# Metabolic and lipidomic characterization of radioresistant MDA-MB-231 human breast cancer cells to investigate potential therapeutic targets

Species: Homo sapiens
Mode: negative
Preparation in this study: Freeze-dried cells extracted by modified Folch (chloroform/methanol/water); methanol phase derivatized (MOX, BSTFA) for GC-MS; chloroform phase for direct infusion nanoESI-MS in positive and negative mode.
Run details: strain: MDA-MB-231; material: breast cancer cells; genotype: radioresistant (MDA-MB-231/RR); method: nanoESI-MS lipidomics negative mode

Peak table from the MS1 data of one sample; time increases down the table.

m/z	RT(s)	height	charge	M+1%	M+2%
640.1	47	3.7e3	-	-	-
861.6	47	3.2e3	-	-	-
820.6	47	2.9e3	-	-	-
1039.4	47	2.9e3	-	-	-
641.2	47	2.7e3	-	-	-
556.8	48	5.4e3	-	-	-
790.3	48	4.8e3	-	-	-
833.5	48	3.9e3	-	-	-
618.1	48	3.2e3	-	-	-
510.3	48	2.9e3	-	-	-
886.6	48	6.9e3	-	-	-
809.4	48	4.1e3	-	-	-
722.6	48	3.2e3	-	-	-
1058.4	48	2.9e3	1	89	-
609.8	48	6.7e3	-	-	-
568.2	48	6.0e3	-	-	-
761.2	48	5.9e3	-	-	-
587.7	48	5.0e3	-	-	-
590.2	48	4.8e3	-	-	-
883.6	48	3.2e3	-	-	-
1038.4	48	3.1e3	-	-	-
742.6	48	2.9e3	-	-	-
538.0	48	5.3e3	-	-	-
810.4	48	4.3e3	-	-	-
597.1	48	3.7e3	-	-	-
534.2	48	3.7e3	-	-	-
791.4	48	3.1e3	-	-	-
764.5	48	2.7e3	-	-	-
1086.5	48	2.6e3	-	-	-
592.1	48	5.9e3	-	-	-
835.6	48	4.7e3	1	76	-
630.9	48	4.0e3	-	-	-
819.6	48	3.7e3	-	-	-
1067.5	48	3.6e3	-	-	-
617.1	48	3.3e3	-	-	-
640.2	48	3.3e3	-	-	-
773.8	48	3.3e3	1	75	-
804.5	48	3.0e3	-	-	-
748.6	48	6.1e3	-	-	-
887.7	48	5.8e3	-	-	-
634.8	48	3.0e3	-	-	-
844.5	48	3.0e3	-	-	-
745.5	48	2.8e3	-	-	-
578.4	48	4.4e3	-	-	-
719.6	48	4.4e3	1	68	-
764.6	48	3.1e3	-	-	-
838.4	48	2.9e3	-	-	-
746.5	48	2.9e3	-	-	-
745.7	48	2.9e3	-	-	-
747.1	48	2.8e3	-	-	-
589.0	48	4.1e3	-	-	-
818.9	48	3.3e3	-	-	-
816.5	48	3.0e3	1	78	-
1063.2	48	3.0e3	-	-	-
1014.8	48	2.9e3	1	92	-
766.7	48	2.8e3	-	-	-
587.3	49	6.8e3	-	-	-
807.1	49	6.6e3	-	-	-
511.2	49	3.8e3	-	-	-
776.6	49	3.7e3	-	-	-
1085.3	49	3.7e3	-	-	-
863.3	49	3.6e3	-	-	-
744.6	49	3.3e3	-	-	-
618.0	49	3.2e3	-	-	-
567.6	49	3.0e3	-	-	-
599.1	49	2.8e3	-	-	-
508.7	49	2.8e3	-	-	-
761.3	49	6.0e3	1	64	-
630.2	49	3.8e3	-	-	-
864.6	49	3.4e3	-	-	-
634.0	49	3.0e3	-	-	-
1036.2	49	3.0e3	-	-	-
560.0	49	4.8e3	-	-	-
759.4	49	4.4e3	-	-	-
598.1	49	3.9e3	-	-	-
539.6	49	3.9e3	-	-	-
1036.6	49	3.5e3	-	-	-
634.6	49	3.3e3	1	53	-
784.3	49	4.3e3	-	-	-
744.6	49	3.4e3	-	-	-
757.6	49	3.1e3	-	-	-
578.1	49	6.0e3	1	56	-
809.2	49	4.9e3	-	-	-
595.8	49	4.1e3	-	-	-
1068.3	49	4.0e3	1	76	-
774.6	49	3.5e3	-	-	-
614.5	49	3.5e3	-	-	-
641.9	49	3.4e3	-	-	-
746.6	49	3.1e3	-	-	-
635.9	49	2.9e3	-	-	-
656.0	49	2.8e3	-	-	-
862.6	49	2.7e3	-	-	-
608.0	49	6.7e3	-	-	-
718.6	49	5.8e3	-	-	-
567.0	49	4.7e3	-	-	-
580.2	49	4.2e3	-	-	-
1062.4	49	4.1e3	1	71	-
722.6	49	3.6e3	-	-	-
832.6	49	3.4e3	-	-	-
577.1	49	3.1e3	-	-	-
